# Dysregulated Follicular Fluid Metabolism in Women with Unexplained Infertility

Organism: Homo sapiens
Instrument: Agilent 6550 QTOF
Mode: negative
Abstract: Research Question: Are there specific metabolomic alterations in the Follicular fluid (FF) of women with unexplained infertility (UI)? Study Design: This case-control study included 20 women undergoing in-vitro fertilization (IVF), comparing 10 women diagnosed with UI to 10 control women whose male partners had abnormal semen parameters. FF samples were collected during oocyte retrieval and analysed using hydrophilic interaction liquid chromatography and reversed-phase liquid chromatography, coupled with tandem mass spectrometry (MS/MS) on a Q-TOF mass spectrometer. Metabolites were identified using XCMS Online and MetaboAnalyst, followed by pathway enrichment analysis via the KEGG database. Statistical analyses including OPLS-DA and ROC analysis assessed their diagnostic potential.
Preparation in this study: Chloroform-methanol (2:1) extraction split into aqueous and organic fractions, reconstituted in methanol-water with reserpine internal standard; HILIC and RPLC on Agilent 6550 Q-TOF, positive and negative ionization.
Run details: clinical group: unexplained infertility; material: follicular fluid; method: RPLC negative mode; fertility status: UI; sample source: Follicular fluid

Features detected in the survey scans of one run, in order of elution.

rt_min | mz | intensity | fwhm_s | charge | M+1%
5.96 | 547.1958 | 9.6e2 | 24 | - | -
5.96 | 177.8403 | 8.4e2 | 82 | - | -
5.96 | 408.9909 | 8.3e2 | 18 | - | -
5.96 | 328.9817 | 8.3e2 | 19 | - | -
5.96 | 436.9885 | 6.9e2 | 7 | - | -
5.96 | 471.0093 | 6.4e2 | 7 | - | -
5.96 | 306.9851 | 5.9e2 | 8 | - | -
5.96 | 416.9994 | 5.1e2 | 12 | - | -
5.96 | 787.4674 | 4.9e2 | 12 | - | -
5.96 | 497.0010 | 4.9e2 | 9 | - | -
5.96 | 429.1197 | 4.6e2 | 11 | - | -
5.96 | 128.9947 | 4.2e2 | 20 | - | -
5.96 | 432.2174 | 3.8e2 | 14 | - | -
5.96 | 468.1925 | 3.6e2 | 14 | - | -
5.98 | 381.1653 | 2.3e3 | 8 | - | -
5.98 | 134.8914 | 2.0e3 | 88 | - | -
5.98 | 525.2148 | 1.8e3 | 18 | 1 | 37
5.98 | 155.8628 | 1.7e3 | 126 | - | -
5.98 | 257.8167 | 1.5e3 | 4 | - | -
5.98 | 409.1664 | 1.1e3 | 32 | - | -
5.98 | 370.9959 | 7.8e2 | 30 | - | -
5.98 | 302.9844 | 7.7e2 | 28 | - | -
5.98 | 259.8127 | 7.4e2 | 52 | - | -
5.98 | 384.1471 | 6.1e2 | 19 | - | -
5.98 | 402.9915 | 6.1e2 | 8 | - | -
5.98 | 485.0747 | 5.4e2 | 24 | - | -
5.98 | 490.1743 | 5.0e2 | 12 | - | -
5.98 | 503.0043 | 4.9e2 | 21 | - | -
5.98 | 499.0370 | 4.2e2 | 8 | - | -
5.98 | 565.0020 | 3.3e2 | 17 | - | -
5.98 | 279.1579 | 3.1e2 | 13 | - | -
5.99 | 223.8438 | 1.3e3 | 38 | - | -
5.99 | 743.4073 | 1.2e3 | 20 | - | -
5.99 | 785.4670 | 1.1e3 | 17 | - | -
5.99 | 388.9865 | 7.8e2 | 10 | - | -
5.99 | 292.9835 | 7.6e2 | 12 | - | -
5.99 | 475.0020 | 7.0e2 | 10 | - | -
5.99 | 212.9960 | 6.4e2 | 41 | - | -
5.99 | 244.9844 | 6.0e2 | 10 | - | -
5.99 | 501.0238 | 5.8e2 | 12 | - | -
5.99 | 270.9815 | 5.4e2 | 31 | - | -
5.99 | 485.0681 | 4.8e2 | 11 | - | -
5.99 | 194.9879 | 4.0e2 | 15 | - | -
5.99 | 136.8636 | 3.8e2 | 21 | - | -
5.99 | 528.2167 | 3.3e2 | 13 | - | -
6.03 | 205.8374 | 7.4e2 | 47 | - | -
6.03 | 218.9863 | 5.7e2 | 28 | - | -
6.03 | 272.9909 | 5.4e2 | 18 | - | -
6.03 | 560.2737 | 4.2e2 | 17 | - | -
6.03 | 156.9547 | 4.1e2 | 13 | - | -
6.05 | 414.1995 | 1.5e3 | 39 | - | -
6.05 | 422.9953 | 9.9e2 | 16 | - | -
6.05 | 490.0487 | 7.2e2 | 22 | - | -
6.05 | 280.0590 | 6.6e2 | 21 | - | -
6.05 | 248.9902 | 6.1e2 | 27 | - | -
6.05 | 397.1717 | 5.9e2 | 16 | - | -
6.08 | 498.2665 | 7.9e2 | 10 | - | -
6.08 | 527.2251 | 7.8e2 | 21 | - | -
6.08 | 456.9957 | 7.1e2 | 21 | - | -
6.08 | 477.0524 | 6.7e2 | 18 | - | -
6.08 | 225.8433 | 6.4e2 | 41 | - | -
6.08 | 387.1840 | 4.2e2 | 11 | - | -
6.08 | 208.9833 | 3.8e2 | 12 | - | -
6.10 | 491.2503 | 2.4e3 | 25 | - | -
6.10 | 155.8599 | 1.2e3 | 17 | - | -
6.10 | 382.9926 | 9.5e2 | 11 | - | -
6.10 | 342.9873 | 9.3e2 | 12 | - | -
6.10 | 170.8456 | 8.6e2 | 54 | - | -
6.10 | 220.9823 | 8.5e2 | 20 | - | -
6.13 | 278.9855 | 1.1e3 | 21 | - | -
6.13 | 253.1308 | 9.7e2 | 39 | - | -
6.13 | 483.0693 | 7.4e2 | 53 | - | -
6.13 | 464.9947 | 6.2e2 | 12 | - | -
6.13 | 171.1344 | 5.6e2 | 10 | - | -
6.13 | 190.9935 | 5.2e2 | 16 | - | -
6.13 | 406.9055 | 3.9e2 | 26 | - | -
6.13 | 438.1419 | 3.6e2 | 8 | - | -
6.15 | 744.4162 | 1.2e3 | 25 | 1 | 51
6.15 | 298.9897 | 9.7e2 | 47 | - | -
6.15 | 396.9846 | 8.5e2 | 32 | - | -
6.15 | 483.1610 | 7.0e2 | 26 | - | -
6.15 | 207.8333 | 6.5e2 | 41 | - | -
6.15 | 467.0028 | 6.2e2 | 19 | - | -
6.15 | 541.0116 | 5.6e2 | 22 | - | -
6.15 | 618.2783 | 3.7e2 | 13 | - | -
6.15 | 181.8364 | 3.6e2 | 28 | - | -
6.17 | 153.8655 | 2.3e3 | 199 | - | -
6.17 | 330.9786 | 1.2e3 | 27 | - | -
6.17 | 187.8677 | 9.6e2 | 34 | - | -
6.17 | 434.9982 | 7.9e2 | 29 | - | -
6.17 | 492.2563 | 7.4e2 | 17 | - | -
6.17 | 470.9830 | 7.1e2 | 9 | - | -
6.17 | 535.0096 | 5.7e2 | 11 | - | -
6.17 | 547.0127 | 5.0e2 | 9 | - | -
6.17 | 202.9940 | 4.7e2 | 6 | - | -
6.18 | 304.9845 | 1.1e3 | 25 | - | -
6.18 | 374.9798 | 9.6e2 | 14 | - | -
6.18 | 468.9894 | 7.4e2 | 31 | - | -
6.18 | 452.9854 | 7.2e2 | 10 | - | -
6.18 | 492.0470 | 6.8e2 | 20 | - | -
6.18 | 171.1380 | 5.9e2 | 11 | - | -
6.18 | 186.9957 | 5.5e2 | 33 | - | -
6.18 | 418.9838 | 5.5e2 | 16 | - | -
6.18 | 256.9824 | 5.0e2 | 9 | - | -
6.18 | 142.9902 | 4.7e2 | 21 | - | -
6.18 | 263.0109 | 4.7e2 | 8 | - | -
6.18 | 387.1891 | 3.9e2 | 17 | - | -
6.18 | 171.0179 | 2.9e2 | 12 | - | -
6.22 | 356.9927 | 1.3e3 | 7 | - | -
6.22 | 316.9837 | 1.2e3 | 17 | - | -
6.22 | 134.8647 | 1.1e3 | 22 | - | -
6.22 | 378.9890 | 9.4e2 | 21 | - | -
6.22 | 408.9856 | 7.6e2 | 7 | - | -
6.22 | 168.8339 | 7.5e2 | 76 | - | -
6.22 | 141.8668 | 7.2e2 | 33 | - | -
6.22 | 192.9843 | 6.5e2 | 12 | - | -
6.22 | 403.1580 | 5.6e2 | 9 | - | -
6.22 | 129.8915 | 4.6e2 | 18 | - | -
6.22 | 174.9189 | 4.3e2 | 10 | - | -
6.24 | 150.8852 | 2.0e3 | 50 | - | -
6.24 | 385.2023 | 1.1e3 | 38 | - | -
6.24 | 562.2873 | 9.5e2 | 16 | 1 | 56
6.24 | 416.9966 | 9.4e2 | 8 | - | -
6.24 | 314.9844 | 8.9e2 | 16 | - | -
6.24 | 383.1806 | 8.2e2 | 17 | - | -
6.24 | 400.9877 | 8.1e2 | 12 | - | -
6.24 | 436.9978 | 7.9e2 | 16 | - | -
6.24 | 173.8409 | 7.3e2 | 14 | - | -
6.24 | 244.9816 | 7.2e2 | 11 | - | -
6.24 | 320.9839 | 6.7e2 | 25 | - | -
6.24 | 537.0065 | 6.3e2 | 12 | - | -
6.24 | 228.9837 | 5.7e2 | 17 | - | -
6.24 | 533.0042 | 5.0e2 | 33 | - | -
6.24 | 128.9935 | 5.0e2 | 29 | - | -
6.24 | 493.2411 | 4.3e2 | 7 | - | -
6.27 | 329.2292 | 1.3e3 | 22 | - | -
6.27 | 254.9863 | 9.9e2 | 23 | - | -
6.27 | 398.9944 | 8.7e2 | 30 | - | -
6.27 | 300.9921 | 8.3e2 | 17 | - | -
6.27 | 344.9826 | 7.8e2 | 21 | - | -
6.27 | 434.2339 | 6.8e2 | 16 | - | -
6.27 | 516.9923 | 6.6e2 | 15 | - | -
6.27 | 529.0120 | 6.1e2 | 18 | - | -
6.27 | 443.0000 | 5.9e2 | 12 | - | -
6.27 | 176.9228 | 4.4e2 | 11 | - | -
6.27 | 571.0028 | 4.4e2 | 16 | - | -
6.27 | 194.0791 | 4.3e2 | 25 | - | -
6.29 | 428.1246 | 1.2e3 | 17 | - | -
6.29 | 453.1293 | 9.3e2 | 49 | - | -
6.29 | 479.0678 | 9.2e2 | 49 | - | -
6.29 | 500.2658 | 7.0e2 | 40 | - | -
6.29 | 302.9858 | 7.0e2 | 12 | - | -
6.29 | 143.8835 | 4.6e2 | 9 | - | -
6.29 | 482.1647 | 4.5e2 | 30 | - | -
6.29 | 229.8800 | 4.0e2 | 13 | - | -
6.32 | 394.9911 | 1.0e3 | 10 | - | -
6.32 | 455.0015 | 9.2e2 | 28 | - | -
6.32 | 232.9819 | 7.3e2 | 20 | - | -
6.32 | 476.9955 | 7.0e2 | 12 | - | -
6.32 | 539.0103 | 6.5e2 | 30 | - | -
6.32 | 456.9894 | 5.9e2 | 10 | - | -
6.32 | 182.9865 | 4.8e2 | 34 | - | -
6.32 | 140.9181 | 4.8e2 | 14 | - | -
6.32 | 269.1255 | 4.6e2 | 27 | - | -
6.32 | 501.2776 | 4.4e2 | 28 | - | -
6.32 | 193.0848 | 4.4e2 | 19 | - | -
6.32 | 386.2044 | 3.7e2 | 8 | - | -
6.33 | 395.2017 | 1.2e3 | 24 | - | -
6.33 | 342.9858 | 1.1e3 | 9 | - | -
6.33 | 386.9830 | 8.8e2 | 24 | - | -
6.33 | 620.2889 | 8.2e2 | 22 | 1 | 52
6.33 | 547.0080 | 7.9e2 | 5 | - | -
6.33 | 176.8849 | 3.9e2 | 30 | - | -
6.33 | 429.2575 | 3.9e2 | 8 | - | -
6.35 | 428.1318 | 1.3e3 | 35 | - | -
6.35 | 239.1620 | 1.3e3 | 24 | - | -
6.35 | 370.9887 | 9.5e2 | 29 | - | -
6.35 | 290.9848 | 9.2e2 | 48 | - | -
6.35 | 458.9886 | 9.1e2 | 25 | - | -
6.35 | 220.9836 | 8.7e2 | 8 | - | -
6.35 | 402.9884 | 8.0e2 | 19 | - | -
6.35 | 467.0016 | 7.7e2 | 12 | - | -
6.35 | 216.9829 | 7.4e2 | 12 | - | -
6.35 | 513.0124 | 7.0e2 | 14 | - | -
6.35 | 520.9870 | 5.9e2 | 15 | - | -
6.35 | 258.9942 | 5.3e2 | 16 | - | -
6.35 | 270.9780 | 5.2e2 | 11 | - | -
6.35 | 490.0435 | 5.0e2 | 11 | - | -
6.35 | 210.9990 | 4.6e2 | 14 | - | -
6.35 | 295.0153 | 4.2e2 | 9 | - | -
6.35 | 576.9840 | 3.7e2 | 11 | - | -
6.37 | 166.8307 | 2.4e3 | 306 | - | -
6.37 | 416.9912 | 9.4e2 | 12 | - | -
6.37 | 485.0842 | 8.8e2 | 21 | - | -
6.37 | 349.1068 | 8.6e2 | 30 | - | -
6.37 | 158.9175 | 7.3e2 | 32 | - | -
6.37 | 190.9909 | 5.1e2 | 20 | - | -
6.37 | 222.8471 | 4.0e2 | 26 | - | -
6.37 | 144.9890 | 3.9e2 | 18 | - | -
6.40 | 472.9997 | 1.1e3 | 32 | - | -
